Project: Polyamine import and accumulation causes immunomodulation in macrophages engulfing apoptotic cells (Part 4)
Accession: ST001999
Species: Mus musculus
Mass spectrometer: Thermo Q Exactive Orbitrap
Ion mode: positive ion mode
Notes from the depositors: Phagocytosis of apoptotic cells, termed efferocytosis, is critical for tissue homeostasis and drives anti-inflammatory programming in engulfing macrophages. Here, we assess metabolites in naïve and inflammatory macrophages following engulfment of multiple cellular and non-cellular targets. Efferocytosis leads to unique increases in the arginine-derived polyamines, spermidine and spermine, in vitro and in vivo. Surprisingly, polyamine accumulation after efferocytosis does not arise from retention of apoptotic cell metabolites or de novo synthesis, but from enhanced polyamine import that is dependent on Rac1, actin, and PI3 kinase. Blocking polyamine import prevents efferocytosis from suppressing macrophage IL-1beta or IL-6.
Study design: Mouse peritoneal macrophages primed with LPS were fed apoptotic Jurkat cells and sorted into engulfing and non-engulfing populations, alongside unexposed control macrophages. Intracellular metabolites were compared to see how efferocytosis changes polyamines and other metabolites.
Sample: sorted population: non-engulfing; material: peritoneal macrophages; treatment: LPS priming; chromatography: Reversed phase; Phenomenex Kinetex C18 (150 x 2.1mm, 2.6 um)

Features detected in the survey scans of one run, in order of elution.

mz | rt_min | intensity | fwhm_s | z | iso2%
436.734 | 0.68 | 7.1e5 | 4 | - | -
268.893 | 0.68 | 6.6e5 | 4 | - | -
516.674 | 0.68 | 6.3e5 | 4 | - | -
120.966 | 0.68 | 5.7e5 | 4 | - | -
506.625 | 0.68 | 5.6e5 | 4 | - | -
298.817 | 0.68 | 5.6e5 | 5 | - | -
392.705 | 0.68 | 5.6e5 | 4 | - | -
486.657 | 0.68 | 5.5e5 | 4 | - | -
504.628 | 0.68 | 5.2e5 | 4 | - | -
494.645 | 0.68 | 5.1e5 | 4 | - | -
354.779 | 0.68 | 5.0e5 | 5 | - | -
284.840 | 0.68 | 4.8e5 | 4 | - | -
450.663 | 0.68 | 4.7e5 | 4 | - | -
572.636 | 0.68 | 4.7e5 | 4 | - | -
472.693 | 0.68 | 4.5e5 | 4 | - | -
512.680 | 0.68 | 4.1e5 | 4 | - | -
378.728 | 0.68 | 4.1e5 | 4 | - | -
574.632 | 0.68 | 4.1e5 | 4 | - | -
444.672 | 0.68 | 4.0e5 | 4 | - | -
240.859 | 0.68 | 4.0e5 | 4 | - | -
89.071 | 0.68 | 3.9e5 | 2 | - | -
202.856 | 0.68 | 3.9e5 | 5 | - | -
116.995 | 0.68 | 3.7e5 | 7 | - | -
564.583 | 0.68 | 3.7e5 | 4 | - | -
552.603 | 0.68 | 3.6e5 | 3 | - | -
450.711 | 0.68 | 3.5e5 | 4 | - | -
632.591 | 0.68 | 3.4e5 | 4 | - | -
474.690 | 0.68 | 3.4e5 | 4 | - | -
412.737 | 0.68 | 3.4e5 | 4 | - | -
779.482 | 0.68 | 3.1e5 | 3 | - | -
460.713 | 0.68 | 3.1e5 | 4 | - | -
530.651 | 0.68 | 2.9e5 | 4 | - | -
544.615 | 0.68 | 2.8e5 | 3 | - | -
690.550 | 0.68 | 2.8e5 | 3 | - | -
518.672 | 0.68 | 2.8e5 | 4 | - | -
566.581 | 0.68 | 2.8e5 | 4 | - | -
492.695 | 0.68 | 2.7e5 | 4 | - | -
664.525 | 0.68 | 2.6e5 | 1 | - | -
470.696 | 0.68 | 2.6e5 | 4 | - | -
550.653 | 0.68 | 2.5e5 | 4 | - | -
274.880 | 0.68 | 2.5e5 | 1 | - | -
182.902 | 0.68 | 2.5e5 | 5 | - | -
844.440 | 0.68 | 2.4e5 | 3 | - | -
532.648 | 0.68 | 2.4e5 | 3 | - | -
216.880 | 0.68 | 2.4e5 | 5 | - | -
502.630 | 0.68 | 2.3e5 | 3 | - | -
320.770 | 0.68 | 2.2e5 | 4 | - | -
688.553 | 0.68 | 2.2e5 | 3 | - | -
576.630 | 0.68 | 2.2e5 | 4 | - | -
570.639 | 0.68 | 2.2e5 | 3 | - | -
842.442 | 0.68 | 2.2e5 | 3 | - | -
98.061 | 0.68 | 2.1e5 | 76 | - | -
390.755 | 0.68 | 2.1e5 | 4 | - | -
196.877 | 0.68 | 2.1e5 | 4 | - | -
452.708 | 0.68 | 2.1e5 | 4 | - | -
123.044 | 0.68 | 2.0e5 | 5 | - | -
772.530 | 0.68 | 2.0e5 | 3 | - | -
123.092 | 0.68 | 1.9e5 | 3 | - | -
402.754 | 0.68 | 1.8e5 | 3 | - | -
574.680 | 0.68 | 1.7e5 | 3 | - | -
774.527 | 0.68 | 1.7e5 | 3 | - | -
552.650 | 0.68 | 1.7e5 | 4 | - | -
394.750 | 0.68 | 1.7e5 | 4 | - | -
692.547 | 0.68 | 1.7e5 | 3 | - | -
610.609 | 0.68 | 1.7e5 | 3 | - | -
608.612 | 0.68 | 1.6e5 | 2 | - | -
770.533 | 0.68 | 1.5e5 | 3 | - | -
326.731 | 0.68 | 1.5e5 | 3 | - | -
336.791 | 0.68 | 1.5e5 | 4 | - | -
648.565 | 0.68 | 1.3e5 | 3 | - | -
793.458 | 0.68 | 1.3e5 | 3 | - | -
346.726 | 0.68 | 1.3e5 | 3 | - | -
158.922 | 0.69 | 1.4e6 | 6 | - | -
514.677 | 0.69 | 7.8e5 | 4 | - | -
342.799 | 0.69 | 6.6e5 | 4 | - | -
158.964 | 0.69 | 6.5e5 | 2 | - | -
518.719 | 0.69 | 4.1e5 | 4 | - | -
332.797 | 0.69 | 3.5e5 | 4 | - | -
150.128 | 0.69 | 3.4e5 | 2 | - | -
334.747 | 0.69 | 3.3e5 | 4 | - | -
392.752 | 0.69 | 3.0e5 | 4 | - | -
630.595 | 0.69 | 2.8e5 | 4 | - | -
80.050 | 0.69 | 2.3e5 | 3 | - | -
122.060 | 0.69 | 2.0e5 | 72 | - | -
590.606 | 0.69 | 1.8e5 | 3 | - | -
452.660 | 0.69 | 1.4e5 | 3 | - | -
588.609 | 0.69 | 1.3e5 | 3 | - | -
554.648 | 0.69 | 1.2e5 | 2 | - | -
320.817 | 0.69 | 5.4e5 | 4 | - | -
334.794 | 0.69 | 3.6e5 | 4 | - | -
376.778 | 0.70 | 1.3e6 | 4 | - | -
217.104 | 0.70 | 1.0e6 | 3 | - | -
296.820 | 0.70 | 8.3e5 | 5 | - | -
202.903 | 0.70 | 6.5e5 | 5 | - | -
378.823 | 0.70 | 5.6e5 | 4 | - | -
356.776 | 0.70 | 5.2e5 | 4 | - | -
438.778 | 0.70 | 4.9e5 | 3 | - | -
262.859 | 0.70 | 4.0e5 | 5 | - | -
402.802 | 0.70 | 4.0e5 | 4 | - | -
380.820 | 0.70 | 3.5e5 | 4 | - | -
458.763 | 0.70 | 3.3e5 | 4 | - | -
576.678 | 0.70 | 3.0e5 | 4 | - | -
516.722 | 0.70 | 2.7e5 | 4 | - | -
324.734 | 0.70 | 2.5e5 | 4 | - | -
261.130 | 0.70 | 2.3e5 | 3 | - | -
494.692 | 0.70 | 2.2e5 | 3 | - | -
480.745 | 0.70 | 1.8e5 | 2 | - | -
520.716 | 0.70 | 1.7e5 | 4 | - | -
94.066 | 0.70 | 1.7e5 | 3 | - | -
382.692 | 0.70 | 1.7e5 | 4 | - | -
384.689 | 0.70 | 1.7e5 | 3 | - | -
482.742 | 0.70 | 1.6e5 | 3 | - | -
767.573 | 0.70 | 1.6e5 | 2 | - | -
498.734 | 0.70 | 1.4e5 | 4 | - | -
187.126 | 0.70 | 1.4e5 | 10 | - | -
189.888 | 0.70 | 1.3e5 | 5 | - | -
126.055 | 0.70 | 1.1e5 | 71 | - | -
342.846 | 0.70 | 1.4e6 | 4 | - | -
374.781 | 0.70 | 9.7e5 | 4 | - | -
124.938 | 0.70 | 8.6e5 | 5 | - | -
86.061 | 0.70 | 8.3e5 | 65 | - | -
378.775 | 0.70 | 6.5e5 | 4 | - | -
276.836 | 0.70 | 5.5e5 | 4 | - | -
400.805 | 0.70 | 5.5e5 | 4 | - | -
344.843 | 0.70 | 5.0e5 | 4 | - | -
414.734 | 0.70 | 4.6e5 | 4 | - | -
436.781 | 0.70 | 4.1e5 | 5 | - | -
496.737 | 0.70 | 3.6e5 | 4 | - | -
460.760 | 0.70 | 3.5e5 | 3 | - | -
494.740 | 0.70 | 3.0e5 | 4 | - | -
112.076 | 0.70 | 2.8e5 | 74 | - | -
144.952 | 0.70 | 2.6e5 | 5 | - | -
166.934 | 0.70 | 2.5e5 | 4 | - | -
416.731 | 0.70 | 2.4e5 | 4 | - | -
358.773 | 0.70 | 1.9e5 | 4 | - | -
300.862 | 0.70 | 1.9e5 | 4 | - | -
206.820 | 0.70 | 1.8e5 | 4 | - | -
416.778 | 0.70 | 1.7e5 | 3 | - | -
448.713 | 0.70 | 1.6e5 | 4 | - | -
578.674 | 0.70 | 1.6e5 | 3 | - | -
167.042 | 0.70 | 1.3e5 | 10 | - | -
364.828 | 0.70 | 1.3e5 | 2 | - | -
96.045 | 0.70 | 1.1e5 | 12 | - | -
266.775 | 0.71 | 1.5e5 | 4 | - | -
278.833 | 0.71 | 1.2e5 | 1 | - | -
765.577 | 0.71 | 1.1e5 | 1 | - | -
112.062 | 0.71 | 1.0e5 | 6 | - | -
183.974 | 0.71 | 9.8e5 | 5 | - | -
70.066 | 0.71 | 6.1e5 | 72 | - | -
288.859 | 0.71 | 2.3e5 | 4 | - | -
128.143 | 0.71 | 2.2e5 | 2 | - | -
462.805 | 0.71 | 1.5e5 | 2 | - | -
306.870 | 0.71 | 1.5e5 | 3 | - | -
194.096 | 0.71 | 1.2e5 | 5 | - | -
284.888 | 0.72 | 1.1e6 | 4 | - | -
322.861 | 0.72 | 5.5e5 | 4 | - | -
336.838 | 0.72 | 2.8e5 | 5 | - | -
358.820 | 0.72 | 2.5e5 | 4 | - | -
208.817 | 0.72 | 1.6e5 | 4 | - | -
244.896 | 0.72 | 1.5e5 | 3 | - | -
264.778 | 0.72 | 1.5e5 | 3 | - | -
558.886 | 0.72 | 1.1e5 | 2 | - | -
440.823 | 0.72 | 1.5e5 | 3 | - | -
500.927 | 0.72 | 1.5e5 | 4 | - | -
498.782 | 0.72 | 1.4e5 | 3 | - | -
112.051 | 0.72 | 1.4e5 | 5 | - | -
148.060 | 0.72 | 8.4e4 | 3 | - | -
404.846 | 0.73 | 3.9e5 | 3 | - | -
84.058 | 0.73 | 2.6e5 | 9 | - | -
290.802 | 0.73 | 1.2e5 | 2 | - | -
284.163 | 0.73 | 1.1e5 | 2 | - | -
264.910 | 0.73 | 1.0e5 | 1 | - | -
103.051 | 0.74 | 1.4e6 | 77 | - | -
171.149 | 0.74 | 1.1e6 | 77 | - | -
382.864 | 0.74 | 1.1e6 | 2 | - | -
278.880 | 0.74 | 5.6e5 | 4 | - | -
360.882 | 0.74 | 4.1e5 | 2 | - | -
258.109 | 0.74 | 3.9e5 | 3 | - | -
72.045 | 0.74 | 3.3e5 | 65 | - | -
442.969 | 0.74 | 2.8e5 | 2 | - | -
268.820 | 0.74 | 2.4e5 | 4 | - | -
480.841 | 0.74 | 2.1e5 | 2 | - | -
502.823 | 0.74 | 1.9e5 | 2 | - | -
398.839 | 0.74 | 1.7e5 | 2 | - | -
414.176 | 0.74 | 1.6e5 | 3 | - | -
270.817 | 0.74 | 1.4e5 | 4 | - | -
215.979 | 0.74 | 1.3e5 | 13 | - | -
352.802 | 0.74 | 9.5e4 | 1 | - | -
325.015 | 0.74 | 8.3e4 | 2 | - | -
126.022 | 0.74 | 8.1e4 | 2 | - | -
121.053 | 0.74 | 8.0e4 | 4 | - | -
562.927 | 0.74 | 7.5e4 | 2 | - | -
213.184 | 0.74 | 7.2e4 | 59 | - | -
84.045 | 0.74 | 1.3e6 | 65 | - | -
131.010 | 0.74 | 1.3e6 | 5 | - | -
139.050 | 0.74 | 1.0e6 | 2 | - | -
131.118 | 0.74 | 5.6e5 | 50 | - | -
100.989 | 0.74 | 3.1e5 | 7 | - | -
338.901 | 0.74 | 3.0e5 | 3 | - | -
146.081 | 0.74 | 2.7e5 | 75 | - | -
